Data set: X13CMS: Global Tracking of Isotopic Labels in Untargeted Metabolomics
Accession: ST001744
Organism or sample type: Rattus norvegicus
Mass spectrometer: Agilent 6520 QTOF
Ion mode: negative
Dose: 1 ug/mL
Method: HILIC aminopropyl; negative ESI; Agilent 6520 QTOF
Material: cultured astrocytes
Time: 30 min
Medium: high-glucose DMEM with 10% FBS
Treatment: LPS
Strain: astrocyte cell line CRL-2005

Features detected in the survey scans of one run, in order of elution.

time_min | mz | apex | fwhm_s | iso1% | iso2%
10.22 | 274.061 | 2.8e3 | 13 | - | -
10.24 | 157.029 | 4.8e3 | 7 | - | -
10.24 | 332.091 | 2.7e3 | 22 | - | -
10.27 | 171.136 | 4.0e3 | 55 | - | -
10.27 | 466.157 | 3.7e3 | 39 | - | -
10.30 | 215.106 | 2.7e3 | 12 | - | -
10.33 | 269.084 | 3.3e3 | 32 | - | -
10.35 | 158.034 | 2.5e3 | 39 | - | -
10.37 | 244.087 | 5.7e3 | 8 | - | -
10.38 | 274.063 | 2.8e3 | 6 | - | -
10.40 | 141.980 | 2.9e3 | 33 | - | -
10.40 | 367.129 | 2.7e3 | 8 | - | -
10.40 | 250.075 | 2.5e3 | 16 | - | -
10.43 | 362.109 | 2.7e3 | 20 | - | -
10.44 | 230.050 | 2.5e3 | 7 | - | -
10.47 | 269.144 | 5.3e3 | 59 | - | -
10.47 | 269.244 | 2.4e3 | 38 | - | -
10.49 | 173.018 | 4.9e3 | 31 | - | -
10.51 | 247.162 | 3.1e3 | 38 | - | -
10.54 | 280.083 | 6.3e3 | 71 | - | -
10.54 | 87.014 | 2.8e3 | 9 | - | -
10.55 | 200.080 | 5.6e3 | 52 | - | -
10.55 | 361.122 | 2.8e3 | 26 | - | -
10.58 | 213.074 | 4.5e3 | 17 | - | -
10.58 | 258.077 | 2.4e3 | 6 | - | -
10.62 | 324.134 | 4.2e3 | 57 | - | -
10.63 | 459.147 | 3.3e3 | 62 | - | -
10.66 | 201.101 | 3.4e3 | 62 | - | -
10.68 | 198.074 | 8.2e3 | 108 | - | -
10.68 | 298.145 | 5.5e3 | 102 | - | -
10.69 | 331.116 | 3.4e3 | 36 | - | -
10.72 | 281.085 | 2.9e3 | 22 | - | -
10.74 | 466.161 | 2.9e3 | 20 | - | -
10.74 | 170.997 | 2.5e3 | 21 | - | -
10.76 | 263.068 | 4.0e3 | 55 | - | -
10.77 | 188.035 | 4.2e3 | 71 | - | -
10.77 | 87.017 | 2.7e3 | 18 | - | -
10.79 | 232.052 | 1.3e4 | 50 | - | -
10.79 | 233.149 | 7.4e3 | 84 | - | -
10.80 | 330.112 | 8.8e3 | 129 | - | -
